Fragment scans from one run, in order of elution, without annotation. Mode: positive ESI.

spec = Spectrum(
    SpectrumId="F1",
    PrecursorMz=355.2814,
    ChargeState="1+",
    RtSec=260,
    data=[(72.9377,0.03),(89.0603,0.03),(113.9640,0.03),(149.0958,0.02),(218.8683,0.10),(308.8015,0.05),(308.8997,0.20),(355.2812,1.00)]
)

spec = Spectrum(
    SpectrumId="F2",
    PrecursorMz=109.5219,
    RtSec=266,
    data=[(71.9407,0.06),(72.9376,0.04),(74.9981,0.14),(77.9992,0.13),(84.0033,0.04),(87.0044,1.00),(96.0096,0.11),(98.0139,0.15)]
)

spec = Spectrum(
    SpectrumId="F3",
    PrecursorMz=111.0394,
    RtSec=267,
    data=[(78.9994,0.05),(88.0047,1.00),(97.0099,0.56)]
)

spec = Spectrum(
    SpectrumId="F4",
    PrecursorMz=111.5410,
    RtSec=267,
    data=[(78.9994,0.04),(79.9971,0.04),(88.0047,1.00),(89.0023,0.96),(97.0099,0.53),(98.0076,0.51)]
)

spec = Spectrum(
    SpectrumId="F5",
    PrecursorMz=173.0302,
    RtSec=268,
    data=[(71.9299,0.06),(72.9377,0.10),(89.9403,0.11),(90.9408,0.05),(90.9481,0.07),(97.0080,0.04),(99.0036,0.29),(104.0089,0.05),(107.9507,0.15),(108.9512,0.07),(122.0193,1.00),(125.9611,0.10),(126.9615,0.04),(130.9664,0.18),(131.9682,0.18),(132.0036,0.41),(145.0350,0.09),(148.9769,0.19),(149.9787,0.22),(150.0141,0.97),(173.0299,0.13)]
)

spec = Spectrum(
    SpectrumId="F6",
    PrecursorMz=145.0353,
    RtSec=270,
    data=[(60.9872,0.04),(62.9297,0.08),(78.9976,0.07),(97.0080,0.11),(104.0088,0.04),(121.9663,0.17),(122.0194,1.00),(145.0352,0.12)]
)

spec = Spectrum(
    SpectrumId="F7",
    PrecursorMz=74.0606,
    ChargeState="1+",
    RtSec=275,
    data=[(56.0502,0.36),(56.3707,0.02),(57.0342,0.16),(65.3639,0.02),(72.3440,0.03),(74.0606,1.00)]
)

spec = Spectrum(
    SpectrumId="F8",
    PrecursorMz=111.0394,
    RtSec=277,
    data=[(78.9993,0.04),(88.0047,1.00),(97.0099,0.56)]
)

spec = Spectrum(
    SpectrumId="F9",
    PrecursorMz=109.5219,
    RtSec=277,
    data=[(67.0550,0.04),(74.9981,0.11),(77.9992,0.14),(82.0655,0.04),(87.0044,1.00),(96.0098,0.06),(98.0141,0.19)]
)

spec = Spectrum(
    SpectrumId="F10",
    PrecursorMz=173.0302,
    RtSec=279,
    data=[(71.9299,0.05),(72.9377,0.08),(80.9932,0.06),(89.9403,0.11),(90.9480,0.05),(99.0037,0.27),(104.0088,0.06),(107.9507,0.10),(122.0194,1.00),(125.9612,0.07),(126.9616,0.05),(130.9665,0.16),(131.9685,0.12),(132.0037,0.39),(145.0357,0.11),(148.9772,0.15),(149.9403,0.05),(149.9789,0.16),(150.0142,0.97),(173.0304,0.16)]
)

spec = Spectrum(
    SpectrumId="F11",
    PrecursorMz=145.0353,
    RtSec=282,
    data=[(62.9298,0.08),(78.9977,0.05),(97.0079,0.14),(104.0092,0.05),(121.9664,0.20),(122.0194,1.00),(145.0353,0.14)]
)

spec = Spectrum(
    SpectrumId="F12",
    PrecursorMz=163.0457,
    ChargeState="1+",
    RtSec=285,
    data=[(80.9306,0.07),(80.9456,0.25),(98.9561,0.06),(105.0340,0.07),(116.9663,0.42),(117.0701,0.06),(121.9569,0.11),(122.0192,0.08),(139.9821,0.67),(140.0297,1.00),(145.0646,0.08),(163.0459,0.51)]
)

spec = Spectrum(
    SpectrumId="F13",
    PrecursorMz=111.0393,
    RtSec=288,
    data=[(88.0047,1.00),(97.0099,0.60)]
)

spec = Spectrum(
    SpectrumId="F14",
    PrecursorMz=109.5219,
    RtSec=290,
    data=[(71.9408,0.05),(74.9982,0.10),(77.9991,0.10),(87.0044,1.00),(96.0097,0.13),(98.0140,0.20)]
)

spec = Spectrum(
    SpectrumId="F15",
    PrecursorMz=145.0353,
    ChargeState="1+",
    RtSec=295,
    data=[(62.9298,0.11),(78.9976,0.06),(97.0080,0.13),(121.9664,0.27),(122.0194,1.00),(145.0353,0.14)]
)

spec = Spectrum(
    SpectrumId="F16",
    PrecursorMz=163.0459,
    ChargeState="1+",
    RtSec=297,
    data=[(80.9307,0.04),(80.9456,0.17),(98.9559,0.06),(105.0338,0.21),(107.0857,0.04),(116.9663,0.29),(121.9569,0.10),(122.0192,0.06),(138.0343,0.07),(139.9822,0.57),(140.0298,1.00),(163.0458,0.51)]
)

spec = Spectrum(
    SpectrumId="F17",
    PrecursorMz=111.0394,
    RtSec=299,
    data=[(88.0047,1.00),(97.0099,0.56),(106.0152,0.04)]
)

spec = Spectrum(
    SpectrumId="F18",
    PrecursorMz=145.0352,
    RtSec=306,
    data=[(62.9297,0.12),(78.9976,0.06),(97.0080,0.11),(104.0089,0.04),(121.9663,0.31),(122.0194,1.00),(145.0353,0.15)]
)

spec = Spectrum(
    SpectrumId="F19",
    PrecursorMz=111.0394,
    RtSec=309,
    data=[(88.0047,1.00),(97.0099,0.56)]
)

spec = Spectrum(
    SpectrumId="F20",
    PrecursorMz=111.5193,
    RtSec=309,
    data=[(78.9993,0.05),(88.0047,1.00),(89.0024,0.58),(97.0099,0.56),(98.0076,0.36)]
)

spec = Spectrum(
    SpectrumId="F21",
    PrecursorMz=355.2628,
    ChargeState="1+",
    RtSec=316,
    data=[(67.0549,0.08),(79.0547,0.07),(81.0704,0.17),(91.0547,0.07),(93.0703,0.12),(95.0859,0.13),(105.0703,0.17),(107.0859,0.13),(109.1014,0.09),(119.0856,0.14),(121.1013,0.08),(131.0855,0.10),(133.1014,0.14),(135.1168,0.09),(143.0856,0.06),(145.1012,0.15),(147.1166,0.10),(157.1009,0.07),(159.1168,0.28),(161.1324,0.11),(171.1168,0.07),(173.1324,0.09),(185.1325,0.08),(199.1484,0.09),(213.1639,0.08),(319.2422,0.05),(337.2518,0.13),(355.2611,1.00)]
)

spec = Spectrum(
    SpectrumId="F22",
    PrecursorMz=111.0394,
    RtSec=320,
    data=[(88.0047,1.00),(97.0099,0.52)]
)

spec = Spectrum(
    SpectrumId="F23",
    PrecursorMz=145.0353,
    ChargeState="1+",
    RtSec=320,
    data=[(62.9297,0.13),(78.9976,0.06),(97.0080,0.13),(103.9559,0.06),(104.0089,0.04),(121.9663,0.33),(122.0194,1.00),(140.0298,0.05),(145.0352,0.18)]
)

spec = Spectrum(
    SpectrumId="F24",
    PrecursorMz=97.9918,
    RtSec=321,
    data=[(56.9655,1.00),(70.0658,0.17)]
)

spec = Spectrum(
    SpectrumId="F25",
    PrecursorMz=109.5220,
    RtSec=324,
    data=[(67.0549,0.04),(71.9409,0.04),(74.9983,0.08),(77.9993,0.13),(87.0045,1.00),(96.0097,0.16),(98.0140,0.20)]
)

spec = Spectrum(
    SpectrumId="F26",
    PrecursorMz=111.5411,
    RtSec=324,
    data=[(78.9996,0.04),(88.0047,0.93),(89.0024,1.00),(97.0099,0.56),(98.0076,0.52),(100.0135,0.04),(107.0128,0.04)]
)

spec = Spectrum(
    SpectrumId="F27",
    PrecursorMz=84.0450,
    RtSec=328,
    data=[(56.0502,0.18),(84.0449,1.00)]
)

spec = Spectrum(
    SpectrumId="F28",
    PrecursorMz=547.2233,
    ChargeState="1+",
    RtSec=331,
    data=[(70.0306,0.13),(143.0001,0.09),(174.9900,0.40),(185.0106,0.15),(203.0217,0.25),(389.1617,0.53),(407.1746,0.18),(411.1816,0.04),(412.1767,0.08),(427.1748,0.04),(429.1921,0.22),(442.1816,0.08),(445.1881,0.78),(447.2034,0.22),(459.1823,0.04),(460.1887,0.14),(463.1993,0.19),(465.2139,1.00),(483.2243,0.48),(504.2272,0.04),(506.2528,0.21)]
)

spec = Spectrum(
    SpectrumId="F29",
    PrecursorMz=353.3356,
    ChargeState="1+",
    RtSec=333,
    data=[(85.0288,1.00),(285.2056,0.05),(353.3354,0.50)]
)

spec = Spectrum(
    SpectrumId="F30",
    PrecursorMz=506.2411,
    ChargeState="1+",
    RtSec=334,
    data=[(174.9901,0.40),(185.0108,0.16),(203.0211,0.21),(389.1617,0.62),(407.1709,0.05),(411.1794,0.05),(412.1767,0.09),(427.1779,0.08),(429.1931,0.23),(445.1875,1.00),(447.2035,0.25),(463.1999,0.05),(465.2135,0.79),(483.2232,0.36),(506.2399,0.22)]
)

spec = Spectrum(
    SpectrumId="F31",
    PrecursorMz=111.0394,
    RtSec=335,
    data=[(88.0047,1.00),(97.0099,0.59)]
)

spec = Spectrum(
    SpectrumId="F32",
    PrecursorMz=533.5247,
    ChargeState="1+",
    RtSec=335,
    data=[(58.0659,0.40),(88.0760,0.05),(230.2477,1.00),(256.2628,0.13),(304.2835,0.52)]
)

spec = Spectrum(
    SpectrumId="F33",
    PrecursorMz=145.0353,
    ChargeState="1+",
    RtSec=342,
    data=[(62.9297,0.16),(78.9976,0.06),(97.0080,0.11),(103.9560,0.06),(121.9663,0.40),(122.0194,1.00),(140.0297,0.05),(145.0353,0.17)]
)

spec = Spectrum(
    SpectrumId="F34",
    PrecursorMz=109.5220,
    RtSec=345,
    data=[(74.9981,0.07),(77.9992,0.16),(87.0044,1.00),(96.0097,0.10),(98.0140,0.16)]
)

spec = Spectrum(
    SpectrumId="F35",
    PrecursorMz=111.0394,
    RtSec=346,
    data=[(78.9992,0.04),(88.0046,1.00),(97.0099,0.51)]
)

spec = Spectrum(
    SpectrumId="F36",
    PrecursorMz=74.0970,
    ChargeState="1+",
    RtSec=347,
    data=[(56.0502,0.20),(57.0342,0.09),(57.0706,0.05),(74.0970,1.00)]
)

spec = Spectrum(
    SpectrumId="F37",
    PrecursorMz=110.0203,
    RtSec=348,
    data=[(77.9992,0.11),(87.0044,1.00),(96.0096,0.11),(98.0140,0.06),(110.0201,0.05)]
)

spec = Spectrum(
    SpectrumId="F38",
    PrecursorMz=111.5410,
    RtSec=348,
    data=[(57.9355,0.05),(79.9973,0.04),(88.0047,1.00),(89.0023,0.97),(97.0099,0.49),(98.0076,0.55),(100.0110,0.05)]
)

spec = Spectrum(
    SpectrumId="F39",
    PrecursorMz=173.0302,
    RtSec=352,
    data=[(72.9377,0.04),(80.9932,0.04),(89.9403,0.06),(99.0036,0.33),(104.0088,0.06),(107.9507,0.09),(122.0194,1.00),(125.9611,0.06),(130.9665,0.12),(131.9680,0.10),(132.0036,0.43),(145.0353,0.15),(148.9770,0.11),(149.9787,0.13),(150.0141,1.00),(173.0300,0.22)]
)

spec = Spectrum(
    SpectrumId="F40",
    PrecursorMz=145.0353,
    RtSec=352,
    data=[(62.9297,0.18),(78.9976,0.06),(97.0080,0.12),(103.9559,0.07),(121.9663,0.49),(122.0193,1.00),(140.0296,0.05),(145.0352,0.19)]
)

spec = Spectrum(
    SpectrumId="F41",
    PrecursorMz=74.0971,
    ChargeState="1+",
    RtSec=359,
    data=[(56.0502,0.19),(57.0342,0.09),(57.0706,0.04),(69.6209,0.03),(74.0970,1.00)]
)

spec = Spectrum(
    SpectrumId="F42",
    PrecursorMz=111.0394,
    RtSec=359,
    data=[(78.9994,0.04),(88.0047,1.00),(97.0099,0.58)]
)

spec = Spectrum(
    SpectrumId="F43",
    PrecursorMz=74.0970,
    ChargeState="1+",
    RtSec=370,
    data=[(56.0502,0.15),(57.0342,0.08),(57.0706,0.05),(74.0970,1.00)]
)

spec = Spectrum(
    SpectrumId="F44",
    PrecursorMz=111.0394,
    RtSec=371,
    data=[(88.0047,1.00),(97.0099,0.53)]
)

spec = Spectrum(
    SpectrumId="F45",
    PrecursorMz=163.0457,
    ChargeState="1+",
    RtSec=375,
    data=[(80.9307,0.07),(80.9455,0.10),(84.9602,0.07),(105.0337,0.04),(116.9662,0.17),(121.9569,0.13),(122.0191,0.07),(138.0345,0.07),(139.9821,0.35),(140.0297,1.00),(163.0458,0.61)]
)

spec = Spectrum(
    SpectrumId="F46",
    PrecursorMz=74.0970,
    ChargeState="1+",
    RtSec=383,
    data=[(56.0502,0.25),(57.0342,0.13),(57.0706,0.06),(74.0970,1.00)]
)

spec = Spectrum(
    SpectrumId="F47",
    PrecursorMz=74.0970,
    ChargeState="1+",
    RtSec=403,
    data=[(56.0502,0.17),(57.0342,0.08),(57.0706,0.05),(70.2774,0.02),(74.0970,1.00)]
)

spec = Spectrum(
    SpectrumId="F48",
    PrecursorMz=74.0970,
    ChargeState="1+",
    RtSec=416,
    data=[(56.0502,0.14),(57.0342,0.07),(57.0706,0.03),(69.8610,0.02),(74.0970,1.00)]
)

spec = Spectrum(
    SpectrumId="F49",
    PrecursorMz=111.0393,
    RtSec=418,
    data=[(88.0047,1.00),(97.0099,0.52)]
)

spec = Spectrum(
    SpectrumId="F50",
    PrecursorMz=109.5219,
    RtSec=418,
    data=[(72.9376,0.04),(74.9982,0.07),(77.9992,0.16),(87.0045,1.00),(89.0086,0.04),(96.0096,0.12),(98.0139,0.21)]
)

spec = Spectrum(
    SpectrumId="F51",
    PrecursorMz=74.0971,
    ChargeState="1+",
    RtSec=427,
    data=[(56.0502,0.15),(57.0342,0.07),(57.0706,0.04),(70.1807,0.01),(74.0970,1.00)]
)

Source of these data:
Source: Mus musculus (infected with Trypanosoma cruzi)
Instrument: Q Exactive
Study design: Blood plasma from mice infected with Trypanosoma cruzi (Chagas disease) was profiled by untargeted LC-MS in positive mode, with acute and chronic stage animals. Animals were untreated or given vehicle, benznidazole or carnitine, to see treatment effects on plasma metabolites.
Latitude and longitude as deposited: 35.19 N, 97.44 W
Material: blood plasma
Health: acute Chagas disease
Method: polar C18, positive mode, Q Exactive
Extract: methanol (100%)
Treatment: vehicle
Dataset: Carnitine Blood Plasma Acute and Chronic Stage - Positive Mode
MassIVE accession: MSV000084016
